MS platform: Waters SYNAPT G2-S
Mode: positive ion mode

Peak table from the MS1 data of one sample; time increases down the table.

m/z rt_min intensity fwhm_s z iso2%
129.015 13.54 3.0e2 36 - -
154.967 13.54 2.7e2 36 - -
115.979 13.54 2.4e2 44 - -
183.960 13.54 2.3e2 32 - -
102.014 13.62 8.2e2 36 - -
230.890 13.62 7.4e2 28 - -
160.964 13.62 4.7e2 44 - -
112.980 13.62 2.7e2 47 - -
111.969 13.68 1.1e3 36 - -
219.898 13.68 4.7e2 32 - -
139.964 13.68 4.5e2 32 - -
168.958 13.68 3.6e2 40 - -
127.979 13.68 3.2e2 31 - -
106.993 13.68 2.3e2 40 - -
132.970 13.68 2.3e2 28 - -
131.951 13.76 1.3e3 31 - -
201.888 13.76 1.1e3 47 - -
247.893 13.76 9.0e2 39 - -
135.993 13.76 6.8e2 40 - -
275.887 13.76 6.6e2 55 - -
114.962 13.76 6.0e2 20 - -
392.815 13.76 4.3e2 42 - -
192.930 13.76 3.6e2 39 - -
216.933 13.76 3.1e2 16 - -
172.977 13.81 1.1e3 47 - -
124.957 13.81 5.9e2 68 - -
276.884 13.81 5.8e2 31 - -
110.961 13.81 3.2e2 28 - -
339.831 13.81 2.6e2 39 - -
396.793 13.81 2.3e2 23 - -
206.948 13.81 1.7e2 62 - -
188.938 13.87 5.0e2 23 - -
234.863 13.87 3.7e2 20 - -
411.758 13.87 3.4e2 28 - -
185.893 13.87 2.6e2 31 - -
196.411 13.87 2.6e2 28 - -
183.956 13.87 2.4e2 47 - -
234.944 13.87 2.3e2 34 - -
193.950 13.87 2.1e2 31 - -
311.835 13.87 1.9e2 36 - -
325.872 13.87 1.8e2 24 - -
114.972 13.95 1.6e3 47 - -
279.864 13.95 7.3e2 39 - -
262.857 13.95 7.2e2 47 - -
150.915 13.95 6.2e2 31 - -
201.956 13.95 5.4e2 42 - -
145.930 13.95 5.4e2 31 - -
191.933 13.95 5.3e2 51 - -
303.883 13.95 4.4e2 28 - -
290.859 13.95 4.1e2 13 - -
173.931 13.95 3.7e2 28 - -
258.889 13.95 3.5e2 24 - -
218.867 13.95 3.5e2 28 - -
153.911 13.95 2.9e2 28 - -
367.826 13.95 2.8e2 55 - -
270.912 13.95 2.7e2 23 - -
348.886 13.95 2.6e2 36 - -
261.920 13.95 2.6e2 39 - -
263.868 13.95 2.1e2 28 - -
402.806 13.95 1.9e2 50 - -
251.912 13.95 1.6e2 20 - -
189.936 13.95 1.5e2 28 - -
160.097 13.95 1.1e2 36 - -
250.900 14.01 1.5e3 60 1 -
309.937 14.01 8.2e2 58 - -
213.923 14.01 7.6e2 42 - -
149.907 14.01 7.3e2 63 - -
193.917 14.01 6.8e2 55 - -
222.959 14.01 5.3e2 23 - -
219.930 14.01 3.3e2 62 - -
186.957 14.01 2.8e2 42 - -
270.887 14.01 2.0e2 47 - -
140.961 14.01 1.8e2 20 - -
135.946 14.01 1.5e2 55 - -
255.945 14.08 2.2e2 55 - -
296.902 14.08 2.1e2 39 - -
185.928 14.14 2.4e2 23 - -
197.915 14.14 2.2e2 31 - -
394.855 14.14 1.7e2 36 - -
136.920 14.14 1.4e2 55 - -
245.081 14.14 1.3e2 31 - -
169.907 14.22 3.0e2 39 - -
267.875 14.22 2.0e2 32 - -
386.833 14.22 1.3e2 36 - -
133.912 14.27 4.4e2 61 - -
217.859 14.27 2.8e2 39 - -
119.090 14.27 2.6e2 36 - -
207.986 14.27 2.5e2 19 - -
369.833 14.27 2.5e2 36 - -
251.898 14.27 1.9e2 23 - -
407.823 14.27 1.9e2 47 - -
238.931 14.27 1.4e2 32 - -
224.909 14.33 1.3e2 36 - -
329.849 14.33 1.3e2 32 - -
169.934 14.46 3.7e2 44 - -
347.848 14.46 1.3e2 28 - -
243.896 14.46 9.4e1 39 - -
247.885 14.54 3.9e2 31 - -
297.876 14.54 1.9e2 28 - -
367.834 14.54 1.3e2 31 - -
210.942 14.60 1.7e2 34 - -
